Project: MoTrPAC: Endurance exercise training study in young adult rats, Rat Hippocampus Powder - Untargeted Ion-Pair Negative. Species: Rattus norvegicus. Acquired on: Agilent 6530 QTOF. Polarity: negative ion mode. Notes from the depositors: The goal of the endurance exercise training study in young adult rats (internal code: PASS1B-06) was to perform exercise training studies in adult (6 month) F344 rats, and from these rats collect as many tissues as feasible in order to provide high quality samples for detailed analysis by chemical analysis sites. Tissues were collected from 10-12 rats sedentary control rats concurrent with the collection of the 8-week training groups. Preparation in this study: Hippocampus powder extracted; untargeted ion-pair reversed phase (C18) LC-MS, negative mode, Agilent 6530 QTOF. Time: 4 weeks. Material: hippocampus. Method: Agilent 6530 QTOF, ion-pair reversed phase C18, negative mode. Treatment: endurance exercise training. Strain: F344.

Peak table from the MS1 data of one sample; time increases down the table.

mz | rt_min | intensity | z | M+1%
790.055 | 13.68 | 1.6e3 | - | -
629.023 | 13.68 | 1.6e3 | - | -
840.061 | 13.68 | 1.5e3 | - | -
444.162 | 13.68 | 1.5e3 | - | -
1166.696 | 13.70 | 3.1e3 | - | -
1081.718 | 13.70 | 3.0e3 | - | -
667.025 | 13.70 | 1.8e3 | - | -
863.068 | 13.70 | 1.4e3 | - | -
635.012 | 13.70 | 1.2e3 | - | -
729.030 | 13.71 | 2.7e3 | - | -
571.853 | 13.71 | 2.6e3 | - | -
663.025 | 13.71 | 1.9e3 | - | -
746.038 | 13.71 | 1.8e3 | - | -
679.040 | 13.71 | 1.7e3 | - | -
766.059 | 13.71 | 1.5e3 | - | -
593.020 | 13.71 | 1.5e3 | - | -
776.044 | 13.71 | 1.4e3 | - | -
880.066 | 13.71 | 1.3e3 | - | -
540.313 | 13.71 | 1.3e3 | - | -
616.029 | 13.71 | 1.3e3 | - | -
704.041 | 13.71 | 1.2e3 | - | -
900.054 | 13.71 | 1.1e3 | - | -
763.036 | 13.73 | 2.9e3 | - | -
701.028 | 13.73 | 2.7e3 | - | -
789.042 | 13.73 | 2.3e3 | - | -
799.059 | 13.73 | 2.1e3 | - | -
711.027 | 13.73 | 2.0e3 | - | -
835.061 | 13.73 | 1.8e3 | - | -
891.051 | 13.73 | 1.7e3 | - | -
822.060 | 13.73 | 1.6e3 | - | -
768.053 | 13.73 | 1.5e3 | - | -
710.047 | 13.73 | 1.4e3 | - | -
864.065 | 13.73 | 1.4e3 | - | -
872.057 | 13.73 | 1.3e3 | - | -
696.036 | 13.73 | 1.3e3 | - | -
645.022 | 13.73 | 1.3e3 | - | -
889.041 | 13.73 | 1.2e3 | - | -
860.073 | 13.73 | 1.2e3 | - | -
846.086 | 13.73 | 1.1e3 | - | -
623.011 | 13.73 | 1.1e3 | - | -
903.056 | 13.73 | 1.1e3 | 1 | 84
537.343 | 13.75 | 5.2e3 | 1 | 34
757.526 | 13.75 | 3.3e3 | - | -
733.031 | 13.75 | 2.6e3 | - | -
771.053 | 13.75 | 1.9e3 | - | -
841.056 | 13.75 | 1.8e3 | - | -
782.049 | 13.75 | 1.7e3 | - | -
780.057 | 13.75 | 1.7e3 | - | -
843.066 | 13.75 | 1.6e3 | - | -
824.057 | 13.75 | 1.6e3 | - | -
842.056 | 13.75 | 1.6e3 | - | -
885.068 | 13.75 | 1.5e3 | - | -
710.033 | 13.75 | 1.4e3 | - | -
881.075 | 13.75 | 1.3e3 | - | -
876.067 | 13.75 | 1.2e3 | - | -
599.014 | 13.75 | 1.2e3 | - | -
698.042 | 13.75 | 1.2e3 | - | -
718.030 | 13.75 | 1.1e3 | - | -
926.071 | 13.75 | 1.1e3 | - | -
716.038 | 13.75 | 1.1e3 | - | -
838.543 | 13.76 | 4.9e3 | 1 | 56
141.017 | 13.76 | 4.4e3 | - | -
995.659 | 13.76 | 2.2e3 | - | -
796.498 | 13.76 | 2.1e3 | 1 | 49
811.046 | 13.76 | 2.1e3 | - | -
739.035 | 13.76 | 2.0e3 | - | -
833.057 | 13.76 | 1.8e3 | - | -
679.029 | 13.76 | 1.8e3 | - | -
782.481 | 13.76 | 1.6e3 | 1 | 74
780.046 | 13.76 | 1.6e3 | - | -
778.055 | 13.76 | 1.4e3 | - | -
641.017 | 13.76 | 1.2e3 | - | -
832.592 | 13.76 | 1.2e3 | - | -
621.362 | 13.78 | 5.8e3 | 1 | 40
515.315 | 13.78 | 5.8e3 | 1 | 40
525.344 | 13.78 | 3.4e3 | 1 | 45
231.944 | 13.78 | 2.5e3 | - | -
759.046 | 13.78 | 2.4e3 | 1 | 75
735.038 | 13.78 | 2.3e3 | 1 | 67
769.034 | 13.78 | 2.1e3 | - | -
806.051 | 13.78 | 1.9e3 | - | -
740.052 | 13.78 | 1.7e3 | - | -
795.042 | 13.78 | 1.7e3 | - | -
804.527 | 13.78 | 1.7e3 | - | -
770.058 | 13.78 | 1.6e3 | - | -
830.060 | 13.78 | 1.6e3 | - | -
567.391 | 13.78 | 1.6e3 | - | -
703.366 | 13.78 | 1.5e3 | - | -
847.065 | 13.78 | 1.5e3 | - | -
862.056 | 13.78 | 1.4e3 | - | -
796.037 | 13.78 | 1.4e3 | - | -
778.041 | 13.78 | 1.4e3 | - | -
835.570 | 13.78 | 1.3e3 | 1 | 68
808.056 | 13.78 | 1.3e3 | - | -
706.034 | 13.78 | 1.3e3 | - | -
793.523 | 13.78 | 1.3e3 | - | -
910.063 | 13.78 | 1.2e3 | - | -
838.066 | 13.78 | 1.2e3 | - | -
690.044 | 13.78 | 1.1e3 | - | -
401.898 | 13.80 | 2.7e3 | - | -
717.459 | 13.80 | 2.1e3 | - | -
879.059 | 13.80 | 1.5e3 | - | -
63.993 | 13.80 | 1.4e3 | - | -
803.534 | 13.80 | 1.4e3 | - | -
738.044 | 13.80 | 1.4e3 | - | -
692.050 | 13.80 | 1.3e3 | - | -
661.034 | 13.80 | 1.3e3 | - | -
919.049 | 13.80 | 1.3e3 | - | -
907.048 | 13.80 | 1.3e3 | - | -
639.005 | 13.80 | 1.2e3 | - | -
613.017 | 13.80 | 1.2e3 | - | -
899.076 | 13.80 | 1.1e3 | - | -
237.116 | 13.81 | 5.8e3 | - | -
501.321 | 13.81 | 3.6e3 | - | -
729.039 | 13.81 | 1.6e3 | - | -
894.065 | 13.81 | 1.4e3 | 1 | 86
788.054 | 13.81 | 1.4e3 | - | -
798.044 | 13.81 | 1.2e3 | - | -
878.053 | 13.81 | 1.2e3 | - | -
577.024 | 13.81 | 1.2e3 | - | -
646.037 | 13.81 | 1.2e3 | - | -
922.077 | 13.81 | 1.1e3 | - | -
662.021 | 13.81 | 1.1e3 | - | -
908.085 | 13.81 | 1.1e3 | - | -
812.044 | 13.83 | 1.5e3 | - | -
766.044 | 13.83 | 1.4e3 | - | -
867.053 | 13.83 | 1.3e3 | - | -
714.030 | 13.83 | 1.1e3 | - | -
723.026 | 13.85 | 1.4e3 | - | -
633.017 | 13.85 | 1.3e3 | - | -
551.326 | 13.85 | 1.3e3 | - | -
846.063 | 13.85 | 1.1e3 | - | -
587.017 | 13.85 | 1.1e3 | - | -
725.027 | 13.86 | 2.1e3 | - | -
496.306 | 13.86 | 2.1e3 | - | -
751.025 | 13.86 | 1.8e3 | - | -
722.039 | 13.86 | 1.8e3 | - | -
799.045 | 13.86 | 1.6e3 | - | -
877.064 | 13.86 | 1.1e3 | - | -
653.030 | 13.86 | 1.1e3 | - | -
755.028 | 13.88 | 1.6e3 | - | -
735.051 | 13.88 | 1.5e3 | - | -
667.019 | 13.88 | 1.3e3 | - | -
1135.049 | 13.88 | 1.2e3 | - | -
287.121 | 13.88 | 1.2e3 | - | -
884.066 | 13.88 | 1.2e3 | - | -
1057.048 | 13.88 | 1.1e3 | - | -
681.012 | 13.90 | 1.8e3 | - | -
720.035 | 13.90 | 1.4e3 | - | -
828.070 | 13.90 | 1.4e3 | - | -
919.024 | 13.90 | 1.3e3 | - | -
798.056 | 13.90 | 1.1e3 | - | -
832.060 | 13.91 | 1.7e3 | - | -
772.054 | 13.91 | 1.5e3 | - | -
699.023 | 13.91 | 1.4e3 | - | -
1089.033 | 13.91 | 1.4e3 | - | -
913.052 | 13.91 | 1.3e3 | - | -
683.018 | 13.91 | 1.3e3 | - | -
790.043 | 13.91 | 1.3e3 | - | -
871.039 | 13.91 | 1.1e3 | - | -
367.212 | 13.93 | 5.0e3 | - | -
854.057 | 13.93 | 1.8e3 | - | -
808.044 | 13.93 | 1.6e3 | - | -
1195.058 | 13.93 | 1.4e3 | - | -
770.047 | 13.93 | 1.4e3 | - | -
728.043 | 13.93 | 1.4e3 | - | -
806.065 | 13.93 | 1.3e3 | - | -
791.040 | 13.93 | 1.3e3 | - | -
1031.053 | 13.93 | 1.2e3 | - | -
712.029 | 13.93 | 1.2e3 | - | -
937.051 | 13.93 | 1.1e3 | - | -
1117.047 | 13.95 | 1.3e3 | - | -
902.066 | 13.95 | 1.3e3 | - | -
1111.056 | 13.95 | 1.2e3 | - | -
788.069 | 13.95 | 1.2e3 | - | -
912.058 | 13.95 | 1.2e3 | - | -
776.038 | 13.95 | 1.2e3 | - | -
1051.051 | 13.95 | 1.2e3 | - | -
749.020 | 13.95 | 1.1e3 | - | -
677.020 | 13.95 | 1.1e3 | - | -
1121.061 | 13.95 | 1.1e3 | - | -
719.036 | 13.95 | 1.1e3 | - | -
1038.022 | 13.96 | 1.6e3 | - | -
426.257 | 13.96 | 1.4e3 | - | -
707.023 | 13.96 | 1.3e3 | - | -
1163.057 | 13.96 | 1.2e3 | - | -
411.250 | 13.98 | 3.4e3 | - | -
1166.693 | 13.98 | 2.7e3 | - | -
1125.059 | 13.98 | 1.3e3 | - | -
1135.065 | 13.98 | 1.2e3 | - | -
1137.056 | 13.98 | 1.2e3 | - | -
1038.037 | 14.00 | 1.3e3 | - | -
866.055 | 14.00 | 1.2e3 | - | -
872.050 | 14.00 | 1.2e3 | - | -
996.740 | 14.01 | 3.5e3 | - | -
496.311 | 14.01 | 1.8e3 | - | -
402.297 | 14.01 | 1.5e3 | - | -
479.265 | 14.01 | 1.4e3 | - | -
961.039 | 14.01 | 1.3e3 | - | -
864.074 | 14.01 | 1.1e3 | - | -
